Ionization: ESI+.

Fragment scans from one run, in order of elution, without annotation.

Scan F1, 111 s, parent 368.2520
mz 77.047 abund 14, mz 91.057 abund 10, mz 102.060 abund 19, mz 117.075 abund 23, mz 124.033 abund 9, mz 131.088 abund 10, mz 133.075 abund 6, mz 142.055 abund 100, mz 143.062 abund 6, mz 156.096 abund 8, mz 168.092 abund 9, mz 181.105 abund 8, mz 190.008 abund 14, mz 209.881 abund 10, mz 210.155 abund 10, mz 216.105 abund 8, mz 255.082 abund 8, mz 256.061 abund 32, mz 257.199 abund 7, mz 270.855 abund 10, mz 287.864 abund 40, mz 368.249 abund 15

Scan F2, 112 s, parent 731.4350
mz 70.069 abund 29, mz 84.048 abund 30, mz 86.101 abund 21, mz 91.059 abund 7, mz 102.060 abund 36, mz 115.092 abund 100, mz 136.081 abund 76, mz 137.084 abund 7, mz 141.107 abund 11, mz 198.128 abund 6, mz 202.093 abund 6, mz 203.108 abund 10, mz 226.126 abund 57, mz 231.102 abund 6, mz 246.132 abund 6, mz 247.121 abund 13, mz 249.170 abund 17, mz 264.142 abund 8, mz 292.138 abund 6, mz 389.191 abund 8, mz 641.447 abund 7, mz 660.471 abund 7

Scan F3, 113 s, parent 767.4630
mz 70.069 abund 41, mz 84.049 abund 35, mz 84.085 abund 87, mz 86.100 abund 35, mz 102.059 abund 46, mz 115.092 abund 51, mz 129.107 abund 100, mz 136.080 abund 81, mz 140.112 abund 17, mz 183.159 abund 11, mz 185.136 abund 27, mz 198.133 abund 29, mz 203.112 abund 12, mz 226.128 abund 80, mz 231.110 abund 12, mz 240.141 abund 26, mz 247.114 abund 26, mz 249.169 abund 47, mz 282.286 abund 38, mz 389.195 abund 20, mz 523.271 abund 19, mz 620.323 abund 18

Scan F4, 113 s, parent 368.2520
mz 91.062 abund 13, mz 95.052 abund 26, mz 106.074 abund 16, mz 117.072 abund 14, mz 124.046 abund 33, mz 131.087 abund 42, mz 132.085 abund 12, mz 137.064 abund 17, mz 142.054 abund 100, mz 155.951 abund 18, mz 159.109 abund 23, mz 161.116 abund 21, mz 175.120 abund 32, mz 181.082 abund 17, mz 181.100 abund 25, mz 263.252 abund 19, mz 269.850 abund 43, mz 287.859 abund 82, mz 288.853 abund 13, mz 289.863 abund 12, mz 297.169 abund 13, mz 368.249 abund 19

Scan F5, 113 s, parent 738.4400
mz 70.069 abund 50, mz 84.049 abund 30, mz 102.060 abund 65, mz 115.091 abund 96, mz 116.093 abund 16, mz 136.081 abund 100, mz 169.138 abund 19, mz 183.155 abund 18, mz 198.130 abund 15, mz 226.125 abund 92, mz 227.137 abund 11, mz 231.109 abund 25, mz 244.132 abund 13, mz 247.122 abund 11, mz 249.169 abund 25, mz 263.151 abund 17, mz 326.166 abund 12, mz 389.197 abund 15, mz 620.329 abund 21, mz 621.324 abund 11, mz 627.445 abund 13, mz 701.339 abund 12

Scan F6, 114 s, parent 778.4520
mz 70.070 abund 24, mz 84.047 abund 59, mz 84.085 abund 44, mz 86.101 abund 24, mz 102.059 abund 100, mz 115.092 abund 25, mz 119.057 abund 25, mz 129.109 abund 77, mz 136.081 abund 63, mz 140.113 abund 33, mz 185.134 abund 45, mz 198.132 abund 18, mz 226.126 abund 22, mz 247.117 abund 12, mz 265.261 abund 13, mz 482.261 abund 21, mz 500.228 abund 27, mz 564.293 abund 24, mz 595.329 abund 31, mz 644.335 abund 14, mz 659.350 abund 22, mz 744.389 abund 13

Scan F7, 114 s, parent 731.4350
mz 70.069 abund 32, mz 84.048 abund 45, mz 86.101 abund 38, mz 102.059 abund 65, mz 115.092 abund 100, mz 119.050 abund 10, mz 136.080 abund 95, mz 141.110 abund 11, mz 181.104 abund 10, mz 198.132 abund 17, mz 202.092 abund 14, mz 203.109 abund 21, mz 208.114 abund 12, mz 226.128 abund 62, mz 231.102 abund 18, mz 249.164 abund 34, mz 260.143 abund 10, mz 344.170 abund 13, mz 389.190 abund 14, mz 438.254 abund 11, mz 523.283 abund 11, mz 692.373 abund 11

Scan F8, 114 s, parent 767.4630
mz 70.069 abund 40, mz 84.050 abund 32, mz 84.084 abund 41, mz 102.058 abund 43, mz 110.061 abund 14, mz 115.092 abund 41, mz 129.108 abund 80, mz 136.081 abund 76, mz 138.137 abund 11, mz 183.156 abund 17, mz 185.136 abund 53, mz 196.120 abund 12, mz 198.133 abund 33, mz 203.108 abund 11, mz 210.161 abund 16, mz 226.123 abund 100, mz 231.110 abund 11, mz 247.115 abund 14, mz 274.124 abund 13, mz 282.286 abund 16, mz 292.175 abund 11, mz 620.308 abund 16

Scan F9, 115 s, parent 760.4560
mz 70.069 abund 27, mz 84.049 abund 36, mz 86.101 abund 29, mz 102.059 abund 30, mz 115.091 abund 100, mz 124.116 abund 11, mz 136.082 abund 67, mz 137.082 abund 10, mz 140.114 abund 18, mz 169.138 abund 11, mz 185.132 abund 25, mz 198.131 abund 20, mz 226.126 abund 70, mz 227.127 abund 9, mz 231.107 abund 15, mz 246.130 abund 9, mz 247.114 abund 17, mz 249.173 abund 24, mz 282.290 abund 15, mz 389.197 abund 16, mz 620.329 abund 23, mz 689.467 abund 13

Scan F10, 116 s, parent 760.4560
mz 70.069 abund 35, mz 84.050 abund 33, mz 86.101 abund 17, mz 101.077 abund 9, mz 102.059 abund 35, mz 115.092 abund 98, mz 136.081 abund 76, mz 169.141 abund 13, mz 198.134 abund 15, mz 208.116 abund 12, mz 226.126 abund 100, mz 227.131 abund 14, mz 231.106 abund 21, mz 246.134 abund 10, mz 247.118 abund 19, mz 249.168 abund 33, mz 282.289 abund 15, mz 330.176 abund 9, mz 389.192 abund 17, mz 412.317 abund 9, mz 523.271 abund 9, mz 620.328 abund 12

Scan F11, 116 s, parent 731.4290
mz 70.070 abund 23, mz 84.049 abund 31, mz 86.101 abund 22, mz 102.059 abund 26, mz 115.091 abund 100, mz 116.093 abund 9, mz 119.057 abund 11, mz 136.080 abund 93, mz 147.044 abund 7, mz 198.134 abund 15, mz 203.100 abund 8, mz 203.114 abund 10, mz 226.125 abund 42, mz 227.125 abund 10, mz 231.107 abund 10, mz 247.114 abund 9, mz 249.170 abund 31, mz 260.150 abund 9, mz 302.146 abund 8, mz 382.311 abund 8, mz 389.195 abund 21, mz 433.513 abund 8

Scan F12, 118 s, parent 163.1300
mz 77.042 abund 12, mz 79.055 abund 3, mz 80.053 abund 2, mz 94.069 abund 2, mz 103.058 abund 4, mz 106.069 abund 5, mz 107.075 abund 3, mz 109.083 abund 2, mz 118.070 abund 2, mz 120.082 abund 3, mz 121.080 abund 3, mz 131.068 abund 7, mz 132.075 abund 8, mz 133.080 abund 4, mz 134.090 abund 2, mz 135.097 abund 2, mz 145.080 abund 3, mz 146.090 abund 5, mz 147.097 abund 100, mz 148.103 abund 22, mz 149.105 abund 3, mz 161.112 abund 2

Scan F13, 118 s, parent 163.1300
mz 77.042 abund 7, mz 79.060 abund 2, mz 80.054 abund 2, mz 91.059 abund 2, mz 95.074 abund 1, mz 103.057 abund 3, mz 106.070 abund 4, mz 109.081 abund 2, mz 119.063 abund 1, mz 120.089 abund 1, mz 121.085 abund 2, mz 131.066 abund 4, mz 132.074 abund 11, mz 133.081 abund 6, mz 134.087 abund 1, mz 135.101 abund 2, mz 146.091 abund 2, mz 147.097 abund 100, mz 148.104 abund 24, mz 149.104 abund 1, mz 161.113 abund 5, mz 163.128 abund 5

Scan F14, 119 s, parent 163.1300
mz 77.043 abund 13, mz 80.053 abund 5, mz 94.071 abund 3, mz 97.082 abund 3, mz 103.058 abund 4, mz 106.070 abund 4, mz 107.076 abund 2, mz 120.084 abund 2, mz 121.083 abund 3, mz 122.091 abund 3, mz 130.072 abund 3, mz 131.068 abund 10, mz 132.073 abund 7, mz 133.079 abund 9, mz 135.099 abund 2, mz 145.080 abund 5, mz 146.091 abund 3, mz 147.097 abund 100, mz 148.102 abund 28, mz 149.107 abund 4, mz 161.111 abund 3, mz 163.134 abund 3

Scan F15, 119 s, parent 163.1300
mz 77.044 abund 11, mz 79.059 abund 3, mz 80.054 abund 6, mz 89.041 abund 3, mz 91.063 abund 5, mz 94.070 abund 4, mz 95.066 abund 4, mz 103.059 abund 9, mz 106.069 abund 5, mz 107.076 abund 3, mz 120.086 abund 5, mz 121.081 abund 4, mz 131.065 abund 5, mz 132.073 abund 8, mz 133.082 abund 8, mz 134.088 abund 3, mz 145.082 abund 5, mz 146.087 abund 3, mz 147.098 abund 100, mz 148.105 abund 36, mz 161.113 abund 5, mz 163.129 abund 6

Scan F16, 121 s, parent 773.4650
mz 70.070 abund 22, mz 84.049 abund 11, mz 86.101 abund 8, mz 102.059 abund 15, mz 115.091 abund 31, mz 116.094 abund 4, mz 119.077 abund 6, mz 136.080 abund 32, mz 140.112 abund 48, mz 167.122 abund 5, mz 185.136 abund 100, mz 186.138 abund 11, mz 212.242 abund 6, mz 226.124 abund 26, mz 246.135 abund 8, mz 247.115 abund 7, mz 248.120 abund 4, mz 249.165 abund 6, mz 296.175 abund 9, mz 497.288 abund 5, mz 516.380 abund 5, mz 534.404 abund 9

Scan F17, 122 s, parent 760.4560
mz 70.069 abund 56, mz 84.046 abund 26, mz 86.099 abund 19, mz 101.074 abund 12, mz 102.059 abund 37, mz 115.091 abund 100, mz 116.092 abund 16, mz 124.117 abund 16, mz 135.083 abund 12, mz 136.083 abund 88, mz 147.046 abund 10, mz 153.108 abund 18, mz 168.070 abund 10, mz 198.132 abund 24, mz 226.127 abund 59, mz 227.136 abund 16, mz 247.127 abund 12, mz 249.171 abund 21, mz 389.190 abund 16, mz 412.303 abund 15, mz 441.221 abund 12, mz 700.356 abund 10

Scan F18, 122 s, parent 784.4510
mz 70.069 abund 37, mz 84.048 abund 69, mz 86.101 abund 10, mz 102.060 abund 59, mz 103.063 abund 14, mz 122.102 abund 40, mz 136.081 abund 27, mz 140.113 abund 75, mz 167.118 abund 14, mz 185.133 abund 100, mz 186.135 abund 15, mz 226.125 abund 24, mz 296.164 abund 10, mz 482.243 abund 16, mz 509.254 abund 10, mz 557.276 abund 14, mz 595.336 abund 21, mz 600.813 abund 14, mz 659.339 abund 14, mz 712.344 abund 18, mz 758.386 abund 12, mz 761.420 abund 10

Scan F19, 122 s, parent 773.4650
mz 70.069 abund 9, mz 84.049 abund 16, mz 86.099 abund 11, mz 91.063 abund 5, mz 102.059 abund 14, mz 115.092 abund 27, mz 136.083 abund 35, mz 140.112 abund 36, mz 167.120 abund 9, mz 185.135 abund 100, mz 186.140 abund 12, mz 198.130 abund 6, mz 202.096 abund 5, mz 212.245 abund 6, mz 216.064 abund 5, mz 226.126 abund 26, mz 227.129 abund 6, mz 332.192 abund 8, mz 454.247 abund 6, mz 534.408 abund 9, mz 552.415 abund 6, mz 560.283 abund 5

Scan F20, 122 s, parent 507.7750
mz 84.047 abund 33, mz 98.024 abund 29, mz 102.062 abund 21, mz 107.054 abund 56, mz 108.056 abund 32, mz 119.057 abund 26, mz 120.084 abund 51, mz 125.074 abund 19, mz 126.056 abund 20, mz 132.077 abund 28, mz 136.082 abund 100, mz 181.068 abund 23, mz 186.094 abund 20, mz 188.077 abund 51, mz 198.227 abund 84, mz 212.242 abund 40, mz 233.100 abund 26, mz 261.203 abund 23, mz 275.110 abund 20, mz 277.111 abund 28, mz 299.110 abund 18, mz 344.122 abund 21

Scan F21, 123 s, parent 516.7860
mz 87.060 abund 11, mz 91.059 abund 22, mz 98.065 abund 12, mz 107.057 abund 27, mz 119.055 abund 14, mz 122.027 abund 14, mz 126.062 abund 17, mz 136.081 abund 100, mz 139.059 abund 13, mz 153.072 abund 13, mz 157.064 abund 31, mz 188.080 abund 22, mz 198.228 abund 17, mz 212.244 abund 86, mz 213.244 abund 14, mz 216.072 abund 11, mz 218.978 abund 8, mz 233.101 abund 14, mz 252.267 abund 9, mz 254.262 abund 16, mz 261.091 abund 10, mz 275.110 abund 13

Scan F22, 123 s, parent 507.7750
mz 70.034 abund 14, mz 98.062 abund 14, mz 107.056 abund 46, mz 120.081 abund 21, mz 125.073 abund 15, mz 126.058 abund 17, mz 127.057 abund 15, mz 135.082 abund 13, mz 135.122 abund 13, mz 136.074 abund 20, mz 136.083 abund 55, mz 167.052 abund 15, mz 171.086 abund 22, mz 188.079 abund 34, mz 198.227 abund 100, mz 205.107 abund 15, mz 233.099 abund 14, mz 275.109 abund 26, mz 292.105 abund 14, mz 316.268 abund 16, mz 365.124 abund 15, mz 393.172 abund 13

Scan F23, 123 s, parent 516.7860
mz 81.072 abund 9, mz 84.049 abund 17, mz 98.064 abund 11, mz 107.051 abund 32, mz 119.058 abund 26, mz 125.075 abund 16, mz 126.062 abund 9, mz 136.081 abund 100, mz 139.052 abund 10, mz 143.086 abund 9, mz 146.068 abund 15, mz 147.045 abund 11, mz 153.070 abund 15, mz 157.067 abund 10, mz 188.080 abund 16, mz 198.224 abund 15, mz 205.099 abund 9, mz 212.246 abund 82, mz 213.247 abund 14, mz 216.075 abund 12, mz 233.100 abund 13, mz 275.113 abund 9

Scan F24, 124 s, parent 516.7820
mz 70.032 abund 9, mz 74.063 abund 16, mz 91.058 abund 31, mz 102.059 abund 10, mz 107.056 abund 16, mz 119.054 abund 11, mz 125.078 abund 20, mz 126.061 abund 10, mz 136.048 abund 8, mz 136.080 abund 100, mz 139.053 abund 8, mz 140.037 abund 11, mz 146.068 abund 9, mz 147.049 abund 13, mz 165.072 abund 10, mz 188.078 abund 10, mz 198.228 abund 25, mz 199.080 abund 11, mz 212.243 abund 89, mz 213.249 abund 22, mz 237.224 abund 12, mz 261.099 abund 13

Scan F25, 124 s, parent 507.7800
mz 84.048 abund 49, mz 91.059 abund 23, mz 107.054 abund 29, mz 109.117 abund 18, mz 116.074 abund 17, mz 120.085 abund 45, mz 135.053 abund 16, mz 136.082 abund 34, mz 147.051 abund 15, mz 153.074 abund 23, mz 171.079 abund 18, mz 175.075 abund 16, mz 181.058 abund 19, mz 188.075 abund 24, mz 198.229 abund 100, mz 199.232 abund 20, mz 211.221 abund 17, mz 212.245 abund 61, mz 227.103 abund 17, mz 233.100 abund 28, mz 261.089 abund 28, mz 275.111 abund 21

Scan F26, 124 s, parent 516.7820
mz 81.076 abund 7, mz 84.049 abund 17, mz 91.058 abund 14, mz 102.059 abund 8, mz 107.053 abund 20, mz 116.073 abund 7, mz 119.055 abund 11, mz 125.080 abund 12, mz 136.080 abund 100, mz 137.081 abund 21, mz 139.053 abund 10, mz 143.086 abund 8, mz 145.066 abund 8, mz 146.064 abund 13, mz 171.080 abund 15, mz 185.060 abund 8, mz 188.074 abund 14, mz 199.081 abund 8, mz 212.247 abund 58, mz 220.082 abund 7, mz 233.104 abund 9, mz 368.134 abund 11

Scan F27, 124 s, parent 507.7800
mz 84.045 abund 25, mz 99.064 abund 20, mz 107.054 abund 26, mz 112.052 abund 17, mz 120.082 abund 19, mz 121.105 abund 27, mz 125.075 abund 27, mz 136.082 abund 47, mz 147.069 abund 28, mz 153.072 abund 27, mz 174.104 abund 18, mz 184.213 abund 27, mz 198.223 abund 100, mz 199.234 abund 22, mz 205.105 abund 36, mz 212.245 abund 76, mz 213.249 abund 22, mz 224.070 abund 25, mz 233.101 abund 47, mz 286.117 abund 20, mz 337.240 abund 21, mz 338.126 abund 24

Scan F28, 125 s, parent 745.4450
mz 70.070 abund 37, mz 84.049 abund 28, mz 86.102 abund 22, mz 101.077 abund 8, mz 102.060 abund 36, mz 115.091 abund 100, mz 124.117 abund 8, mz 136.081 abund 69, mz 153.105 abund 8, mz 183.120 abund 9, mz 198.131 abund 15, mz 203.108 abund 11, mz 226.126 abund 61, mz 231.106 abund 11, mz 246.130 abund 11, mz 247.116 abund 13, mz 249.167 abund 24, mz 274.131 abund 8, mz 389.195 abund 15, mz 412.237 abund 8, mz 523.265 abund 9, mz 620.323 abund 12

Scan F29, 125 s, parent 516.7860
mz 84.050 abund 24, mz 90.946 abund 10, mz 91.057 abund 21, mz 116.075 abund 20, mz 119.052 abund 11, mz 125.072 abund 7, mz 135.123 abund 13, mz 136.082 abund 100, mz 145.072 abund 10, mz 146.066 abund 11, mz 147.050 abund 11, mz 157.067 abund 15, mz 171.080 abund 10, mz 187.090 abund 15, mz 198.226 abund 19, mz 212.244 abund 71, mz 238.242 abund 8, mz 252.108 abund 7, mz 313.104 abund 8, mz 351.083 abund 8, mz 367.875 abund 8, mz 500.228 abund 8

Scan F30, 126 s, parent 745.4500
mz 70.070 abund 39, mz 84.049 abund 32, mz 86.101 abund 18, mz 102.060 abund 36, mz 115.091 abund 100, mz 124.118 abund 7, mz 136.082 abund 83, mz 169.139 abund 12, mz 198.131 abund 22, mz 203.108 abund 9, mz 226.126 abund 76, mz 227.128 abund 8, mz 231.105 abund 11, mz 247.117 abund 15, mz 249.169 abund 16, mz 278.158 abund 8, mz 389.197 abund 17, mz 412.237 abund 14, mz 523.267 abund 8, mz 620.327 abund 11, mz 621.330 abund 11, mz 659.455 abund 9

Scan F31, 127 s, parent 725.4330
mz 70.069 abund 40, mz 84.048 abund 95, mz 86.100 abund 30, mz 102.059 abund 100, mz 115.091 abund 82, mz 136.078 abund 11, mz 186.098 abund 9, mz 208.116 abund 12, mz 226.125 abund 20, mz 227.132 abund 21, mz 229.161 abund 19, mz 268.272 abund 36, mz 291.150 abund 21, mz 336.179 abund 9, mz 404.236 abund 34, mz 505.271 abund 9, mz 517.325 abund 31, mz 518.327 abund 20, mz 534.365 abund 14, mz 680.399 abund 12, mz 681.390 abund 9, mz 703.391 abund 12

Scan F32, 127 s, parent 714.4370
mz 70.068 abund 36, mz 84.049 abund 34, mz 86.100 abund 60, mz 102.060 abund 54, mz 115.091 abund 100, mz 136.076 abund 13, mz 141.107 abund 11, mz 197.139 abund 8, mz 198.130 abund 13, mz 203.112 abund 11, mz 208.117 abund 10, mz 226.125 abund 94, mz 231.101 abund 13, mz 243.118 abund 8, mz 244.132 abund 9, mz 268.273 abund 19, mz 294.185 abund 13, mz 339.210 abund 15, mz 374.242 abund 10, mz 376.162 abund 11, mz 473.285 abund 11, mz 570.346 abund 8

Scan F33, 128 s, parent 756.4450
mz 70.068 abund 29, mz 84.049 abund 59, mz 86.100 abund 14, mz 97.082 abund 6, mz 102.059 abund 68, mz 115.090 abund 100, mz 125.078 abund 7, mz 136.080 abund 45, mz 138.119 abund 7, mz 197.135 abund 22, mz 226.128 abund 20, mz 347.192 abund 7, mz 476.218 abund 6, mz 482.243 abund 29, mz 496.260 abund 10, mz 502.232 abund 7, mz 518.379 abund 11, mz 543.291 abund 10, mz 595.337 abund 30, mz 660.336 abund 9, mz 682.316 abund 7, mz 712.348 abund 7

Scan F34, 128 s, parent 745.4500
mz 70.069 abund 28, mz 84.048 abund 24, mz 86.101 abund 14, mz 102.059 abund 35, mz 115.091 abund 100, mz 116.093 abund 6, mz 124.117 abund 7, mz 136.082 abund 61, mz 169.140 abund 8, mz 181.103 abund 8, mz 198.131 abund 15, mz 203.111 abund 11, mz 226.127 abund 69, mz 231.105 abund 16, mz 247.120 abund 12, mz 249.167 abund 21, mz 264.144 abund 7, mz 382.308 abund 10, mz 389.192 abund 12, mz 412.240 abund 7, mz 620.327 abund 18, mz 659.460 abund 9

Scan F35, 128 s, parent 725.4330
mz 70.068 abund 36, mz 84.048 abund 81, mz 86.101 abund 16, mz 97.081 abund 11, mz 102.061 abund 98, mz 115.091 abund 100, mz 136.080 abund 9, mz 226.131 abund 16, mz 229.166 abund 11, mz 248.104 abund 9, mz 260.140 abund 13, mz 264.152 abund 9, mz 268.270 abund 29, mz 319.147 abund 14, mz 370.306 abund 9, mz 404.241 abund 38, mz 517.325 abund 40, mz 534.363 abund 15, mz 609.367 abund 9, mz 680.396 abund 19, mz 681.400 abund 13, mz 715.375 abund 8

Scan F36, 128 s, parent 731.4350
mz 70.068 abund 27, mz 84.047 abund 43, mz 85.051 abund 25, mz 86.104 abund 20, mz 97.078 abund 14, mz 102.060 abund 27, mz 102.100 abund 11, mz 111.120 abund 13, mz 115.090 abund 100, mz 120.085 abund 44, mz 130.877 abund 22, mz 136.083 abund 39, mz 141.109 abund 16, mz 202.098 abund 14, mz 226.126 abund 54, mz 231.099 abund 24, mz 237.081 abund 18, mz 247.119 abund 13, mz 249.160 abund 12, mz 355.038 abund 16, mz 404.166 abund 15, mz 728.390 abund 13

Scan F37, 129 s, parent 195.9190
mz 72.943 abund 21, mz 78.991 abund 9, mz 91.056 abund 11, mz 116.984 abund 20, mz 120.950 abund 14, mz 127.058 abund 15, mz 128.065 abund 31, mz 129.071 abund 10, mz 138.957 abund 100, mz 140.050 abund 10, mz 140.961 abund 8, mz 147.092 abund 18, mz 147.099 abund 10, mz 147.106 abund 17, mz 149.112 abund 58, mz 150.116 abund 14, mz 153.073 abund 9, mz 154.070 abund 49, mz 155.083 abund 10, mz 156.967 abund 12, mz 165.077 abund 12, mz 182.069 abund 10

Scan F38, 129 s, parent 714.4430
mz 70.069 abund 33, mz 84.049 abund 50, mz 86.100 abund 39, mz 101.076 abund 9, mz 102.059 abund 46, mz 115.092 abund 100, mz 129.070 abund 9, mz 136.081 abund 10, mz 141.111 abund 13, mz 197.133 abund 12, mz 198.131 abund 18, mz 203.113 abund 9, mz 224.150 abund 9, mz 226.125 abund 81, mz 231.108 abund 14, mz 249.165 abund 11, mz 268.274 abund 17, mz 276.184 abund 9, mz 294.189 abund 11, mz 339.208 abund 11, mz 570.347 abund 13, mz 675.454 abund 11

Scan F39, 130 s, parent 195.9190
mz 72.941 abund 11, mz 91.060 abund 59, mz 110.090 abund 20, mz 115.060 abund 25, mz 120.946 abund 17, mz 121.082 abund 22, mz 127.838 abund 21, mz 128.067 abund 75, mz 129.074 abund 11, mz 135.094 abund 13, mz 138.957 abund 88, mz 147.099 abund 30, mz 148.102 abund 24, mz 149.111 abund 100, mz 150.123 abund 9, mz 152.069 abund 20, mz 153.065 abund 14, mz 154.068 abund 38, mz 156.098 abund 14, mz 156.969 abund 25, mz 165.080 abund 15, mz 182.066 abund 15

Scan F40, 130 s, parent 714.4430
mz 70.070 abund 56, mz 84.047 abund 42, mz 86.100 abund 58, mz 102.059 abund 32, mz 115.091 abund 98, mz 136.079 abund 14, mz 141.107 abund 14, mz 181.108 abund 12, mz 198.131 abund 16, mz 199.185 abund 12, mz 224.147 abund 14, mz 226.126 abund 100, mz 231.107 abund 19, mz 249.165 abund 14, mz 268.272 abund 25, mz 302.144 abund 16, mz 339.217 abund 14, mz 398.302 abund 17, mz 473.283 abund 13, mz 570.345 abund 14, mz 579.293 abund 12, mz 675.446 abund 13

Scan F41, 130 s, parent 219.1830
mz 77.042 abund 16, mz 79.057 abund 17, mz 81.075 abund 17, mz 91.059 abund 71, mz 92.064 abund 22, mz 93.076 abund 37, mz 105.076 abund 91, mz 107.091 abund 26, mz 115.060 abund 18, mz 117.070 abund 31, mz 119.088 abund 79, mz 121.107 abund 25, mz 128.066 abund 18, mz 129.078 abund 23, mz 131.088 abund 12, mz 133.104 abund 23, mz 135.122 abund 14, mz 145.109 abund 45, mz 147.123 abund 17, mz 155.084 abund 22, mz 161.149 abund 17, mz 203.149 abund 100

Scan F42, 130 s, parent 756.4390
mz 70.070 abund 40, mz 84.047 abund 69, mz 86.102 abund 17, mz 102.059 abund 65, mz 115.090 abund 100, mz 136.083 abund 49, mz 181.107 abund 15, mz 197.139 abund 9, mz 226.132 abund 25, mz 482.250 abund 32, mz 510.238 abund 9, mz 543.268 abund 10, mz 554.319 abund 9, mz 557.181 abund 11, mz 580.291 abund 9, mz 595.248 abund 14, mz 595.334 abund 32, mz 596.341 abund 10, mz 601.300 abund 10, mz 675.363 abund 15, mz 712.339 abund 8, mz 725.366 abund 9

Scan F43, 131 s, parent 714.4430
mz 70.070 abund 34, mz 84.048 abund 52, mz 86.100 abund 35, mz 102.060 abund 31, mz 115.092 abund 100, mz 129.071 abund 8, mz 130.053 abund 10, mz 141.109 abund 16, mz 163.151 abund 10, mz 197.136 abund 10, mz 198.131 abund 16, mz 203.109 abund 13, mz 224.146 abund 9, mz 226.126 abund 70, mz 227.129 abund 12, mz 241.090 abund 11, mz 260.152 abund 9, mz 268.273 abund 20, mz 278.159 abund 8, mz 302.144 abund 11, mz 570.355 abund 14, mz 675.448 abund 12

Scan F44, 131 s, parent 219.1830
mz 79.058 abund 30, mz 91.059 abund 59, mz 105.075 abund 100, mz 107.090 abund 20, mz 115.060 abund 38, mz 117.073 abund 32, mz 119.090 abund 84, mz 120.097 abund 16, mz 121.107 abund 37, mz 128.063 abund 23, mz 129.073 abund 23, mz 130.078 abund 34, mz 131.090 abund 36, mz 133.108 abund 51, mz 143.092 abund 17, mz 145.108 abund 34, mz 147.124 abund 17, mz 155.090 abund 15, mz 161.099 abund 21, mz 203.152 abund 100, mz 204.147 abund 31, mz 219.180 abund 18

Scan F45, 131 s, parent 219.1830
mz 91.059 abund 40, mz 93.074 abund 19, mz 103.059 abund 22, mz 105.073 abund 100, mz 107.090 abund 17, mz 115.061 abund 25, mz 117.074 abund 52, mz 119.090 abund 68, mz 121.107 abund 70, mz 128.066 abund 31, mz 130.080 abund 35, mz 131.094 abund 25, mz 133.107 abund 55, mz 145.066 abund 24, mz 145.107 abund 46, mz 147.124 abund 20, mz 155.090 abund 16, mz 161.097 abund 19, mz 161.136 abund 36, mz 187.119 abund 19, mz 203.149 abund 82, mz 219.181 abund 49

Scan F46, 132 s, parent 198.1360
mz 71.053 abund 8, mz 72.939 abund 23, mz 74.938 abund 7, mz 78.990 abund 8, mz 91.058 abund 100, mz 92.063 abund 13, mz 120.947 abund 15, mz 122.091 abund 6, mz 122.941 abund 7, mz 128.068 abund 25, mz 135.100 abund 6, mz 138.957 abund 53, mz 139.955 abund 11, mz 140.081 abund 5, mz 141.080 abund 6, mz 145.059 abund 5, mz 152.061 abund 5, mz 154.069 abund 15, mz 174.056 abund 6, mz 181.074 abund 7, mz 182.100 abund 7, mz 184.090 abund 5

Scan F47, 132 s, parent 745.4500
mz 70.069 abund 36, mz 84.048 abund 22, mz 86.101 abund 17, mz 102.059 abund 49, mz 115.091 abund 100, mz 116.093 abund 16, mz 119.053 abund 10, mz 124.118 abund 10, mz 136.082 abund 71, mz 181.100 abund 13, mz 203.100 abund 15, mz 209.098 abund 9, mz 226.127 abund 59, mz 231.108 abund 14, mz 246.130 abund 11, mz 247.117 abund 12, mz 249.168 abund 25, mz 389.192 abund 11, mz 412.235 abund 13, mz 523.272 abund 9, mz 620.324 abund 22, mz 659.459 abund 12

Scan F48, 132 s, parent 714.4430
mz 70.070 abund 39, mz 84.050 abund 31, mz 86.100 abund 38, mz 96.086 abund 15, mz 102.059 abund 27, mz 115.090 abund 100, mz 121.106 abund 8, mz 196.150 abund 18, mz 197.136 abund 11, mz 198.134 abund 13, mz 199.188 abund 10, mz 203.109 abund 16, mz 208.113 abund 19, mz 224.142 abund 12, mz 226.126 abund 69, mz 231.108 abund 10, mz 268.272 abund 13, mz 339.218 abund 11, mz 398.310 abund 11, mz 400.296 abund 9, mz 675.460 abund 13, mz 699.357 abund 11

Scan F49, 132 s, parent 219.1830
mz 69.073 abund 14, mz 91.059 abund 82, mz 93.074 abund 22, mz 102.040 abund 16, mz 105.075 abund 100, mz 115.059 abund 40, mz 117.074 abund 38, mz 119.090 abund 86, mz 121.105 abund 16, mz 122.105 abund 15, mz 128.066 abund 18, mz 130.074 abund 38, mz 131.092 abund 27, mz 133.108 abund 73, mz 141.075 abund 16, mz 145.107 abund 31, mz 155.093 abund 25, mz 161.105 abund 25, mz 161.139 abund 19, mz 173.102 abund 18, mz 203.152 abund 62, mz 219.181 abund 25

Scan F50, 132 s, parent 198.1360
mz 70.942 abund 4, mz 72.939 abund 18, mz 78.992 abund 11, mz 90.978 abund 5, mz 91.057 abund 100, mz 91.068 abund 23, mz 94.073 abund 6, mz 96.965 abund 11, mz 103.065 abund 6, mz 111.064 abund 20, mz 111.072 abund 9, mz 120.952 abund 14, mz 122.948 abund 8, mz 125.091 abund 5, mz 127.062 abund 7, mz 138.958 abund 32, mz 139.962 abund 5, mz 149.115 abund 9, mz 154.129 abund 12, mz 156.965 abund 27, mz 165.072 abund 8, mz 168.147 abund 6

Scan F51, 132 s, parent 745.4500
mz 70.070 abund 43, mz 84.049 abund 34, mz 86.102 abund 22, mz 102.058 abund 45, mz 115.092 abund 100, mz 124.118 abund 13, mz 129.105 abund 9, mz 136.082 abund 98, mz 137.084 abund 10, mz 167.127 abund 9, mz 181.104 abund 18, mz 183.153 abund 20, mz 198.130 abund 16, mz 202.105 abund 9, mz 211.153 abund 14, mz 226.128 abund 65, mz 231.111 abund 9, mz 249.168 abund 25, mz 265.129 abund 11, mz 412.232 abund 10, mz 620.318 abund 19, mz 659.449 abund 12

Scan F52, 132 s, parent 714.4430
mz 70.070 abund 27, mz 84.048 abund 54, mz 86.100 abund 62, mz 97.080 abund 11, mz 102.061 abund 63, mz 115.091 abund 100, mz 136.082 abund 13, mz 153.108 abund 15, mz 155.091 abund 11, mz 181.105 abund 13, mz 199.195 abund 10, mz 203.108 abund 28, mz 214.165 abund 16, mz 226.127 abund 95, mz 232.086 abund 14, mz 265.121 abund 13, mz 268.277 abund 14, mz 278.162 abund 13, mz 371.182 abund 11, mz 389.222 abund 15, mz 601.246 abund 22, mz 675.422 abund 14

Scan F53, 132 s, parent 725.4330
mz 84.050 abund 58, mz 95.092 abund 18, mz 102.060 abund 100, mz 115.090 abund 96, mz 214.162 abund 16, mz 255.121 abund 16, mz 268.266 abund 32, mz 291.144 abund 22, mz 333.183 abund 17, mz 340.182 abund 25, mz 355.128 abund 19, mz 380.310 abund 19, mz 446.241 abund 20, mz 497.757 abund 15, mz 502.240 abund 15, mz 517.321 abund 37, mz 518.765 abund 19, mz 558.296 abund 15, mz 609.344 abund 25, mz 653.423 abund 17, mz 680.407 abund 20, mz 725.438 abund 15

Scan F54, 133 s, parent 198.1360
mz 70.073 abund 11, mz 72.947 abund 5, mz 78.991 abund 9, mz 80.058 abund 5, mz 85.044 abund 8, mz 91.058 abund 100, mz 96.966 abund 5, mz 97.085 abund 6, mz 98.061 abund 5, mz 98.101 abund 6, mz 106.064 abund 5, mz 108.086 abund 5, mz 109.081 abund 6, mz 111.076 abund 5, mz 112.080 abund 14, mz 120.956 abund 5, mz 129.052 abund 5, mz 130.071 abund 6, mz 138.958 abund 56, mz 140.956 abund 25, mz 155.079 abund 6, mz 156.968 abund 14

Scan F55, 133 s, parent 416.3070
mz 91.058 abund 3, mz 119.091 abund 2, mz 121.106 abund 2, mz 133.106 abund 2, mz 161.139 abund 2, mz 175.154 abund 1, mz 187.116 abund 1, mz 203.150 abund 37, mz 204.154 abund 4, mz 219.182 abund 100, mz 220.186 abund 14

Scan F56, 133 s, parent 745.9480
mz 70.069 abund 45, mz 84.047 abund 50, mz 86.101 abund 16, mz 102.060 abund 45, mz 115.091 abund 100, mz 119.056 abund 13, mz 129.109 abund 12, mz 136.080 abund 85, mz 137.092 abund 9, mz 169.141 abund 15, mz 198.133 abund 19, mz 211.146 abund 11, mz 226.127 abund 70, mz 231.107 abund 11, mz 246.137 abund 9, mz 249.169 abund 35, mz 278.159 abund 9, mz 382.316 abund 16, mz 456.254 abund 11, mz 556.042 abund 10, mz 620.330 abund 10, mz 660.453 abund 10

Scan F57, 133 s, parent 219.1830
mz 79.058 abund 16, mz 81.071 abund 16, mz 91.058 abund 16, mz 93.073 abund 50, mz 105.074 abund 64, mz 115.061 abund 19, mz 117.074 abund 24, mz 119.090 abund 28, mz 120.954 abund 28, mz 121.102 abund 28, mz 122.956 abund 15, mz 129.078 abund 17, mz 130.069 abund 17, mz 131.085 abund 26, mz 132.102 abund 23, mz 133.108 abund 29, mz 142.086 abund 27, mz 145.106 abund 34, mz 147.091 abund 32, mz 173.099 abund 15, mz 189.135 abund 18, mz 203.151 abund 100

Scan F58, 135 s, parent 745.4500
mz 70.070 abund 70, mz 84.048 abund 60, mz 86.100 abund 26, mz 89.090 abund 20, mz 101.076 abund 32, mz 102.060 abund 35, mz 115.092 abund 100, mz 119.054 abund 28, mz 136.083 abund 80, mz 169.142 abund 19, mz 196.136 abund 27, mz 203.104 abund 30, mz 226.127 abund 39, mz 231.107 abund 22, mz 243.121 abund 15, mz 247.117 abund 36, mz 249.168 abund 43, mz 310.161 abund 21, mz 361.204 abund 16, mz 389.193 abund 32, mz 523.268 abund 19, mz 620.317 abund 18

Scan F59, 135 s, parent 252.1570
mz 116.059 abund 6, mz 120.075 abund 9, mz 130.066 abund 13, mz 135.098 abund 71, mz 136.098 abund 8, mz 141.069 abund 9, mz 143.073 abund 8, mz 154.071 abund 18, mz 167.080 abund 7, mz 195.099 abund 11, mz 196.104 abund 17, mz 197.106 abund 10, mz 209.111 abund 8, mz 211.123 abund 7, mz 220.097 abund 14, mz 221.100 abund 13, mz 223.115 abund 9, mz 224.127 abund 8, mz 235.119 abund 11, mz 236.126 abund 95, mz 237.131 abund 25, mz 252.157 abund 100

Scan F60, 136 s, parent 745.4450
mz 70.069 abund 43, mz 84.050 abund 36, mz 86.101 abund 16, mz 97.074 abund 15, mz 102.059 abund 66, mz 112.119 abund 11, mz 115.091 abund 72, mz 119.053 abund 15, mz 136.081 abund 100, mz 137.085 abund 15, mz 169.140 abund 12, mz 198.129 abund 13, mz 202.133 abund 17, mz 203.119 abund 16, mz 226.126 abund 56, mz 231.107 abund 22, mz 231.147 abund 12, mz 247.118 abund 26, mz 249.170 abund 39, mz 416.848 abund 11, mz 523.268 abund 26, mz 620.319 abund 22

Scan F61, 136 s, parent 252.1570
mz 79.054 abund 7, mz 93.058 abund 6, mz 107.067 abund 15, mz 127.059 abund 5, mz 128.065 abund 8, mz 129.073 abund 13, mz 135.097 abund 70, mz 143.065 abund 6, mz 144.089 abund 8, mz 154.068 abund 7, mz 155.074 abund 7, mz 156.087 abund 7, mz 182.084 abund 9, mz 196.107 abund 9, mz 211.133 abund 7, mz 221.091 abund 6, mz 222.115 abund 6, mz 223.118 abund 14, mz 235.123 abund 10, mz 236.127 abund 100, mz 237.134 abund 29, mz 252.158 abund 76

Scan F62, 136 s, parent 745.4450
mz 70.070 abund 25, mz 84.047 abund 24, mz 84.093 abund 15, mz 86.099 abund 14, mz 91.061 abund 13, mz 102.058 abund 62, mz 104.063 abund 13, mz 115.093 abund 73, mz 129.106 abund 19, mz 136.080 abund 100, mz 198.132 abund 19, mz 203.106 abund 20, mz 208.114 abund 13, mz 226.125 abund 31, mz 249.167 abund 25, mz 265.131 abund 14, mz 304.172 abund 11, mz 389.190 abund 12, mz 390.196 abund 14, mz 395.171 abund 14, mz 620.335 abund 12, mz 659.455 abund 13

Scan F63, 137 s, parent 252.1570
mz 107.062 abund 5, mz 128.060 abund 7, mz 129.074 abund 5, mz 130.070 abund 18, mz 135.098 abund 42, mz 136.096 abund 5, mz 136.108 abund 5, mz 143.065 abund 5, mz 154.069 abund 18, mz 155.075 abund 15, mz 156.086 abund 8, mz 168.086 abund 7, mz 195.097 abund 7, mz 196.102 abund 12, mz 209.108 abund 7, mz 210.110 abund 5, mz 221.107 abund 13, mz 222.110 abund 9, mz 223.117 abund 15, mz 236.125 abund 91, mz 237.131 abund 23, mz 252.158 abund 100
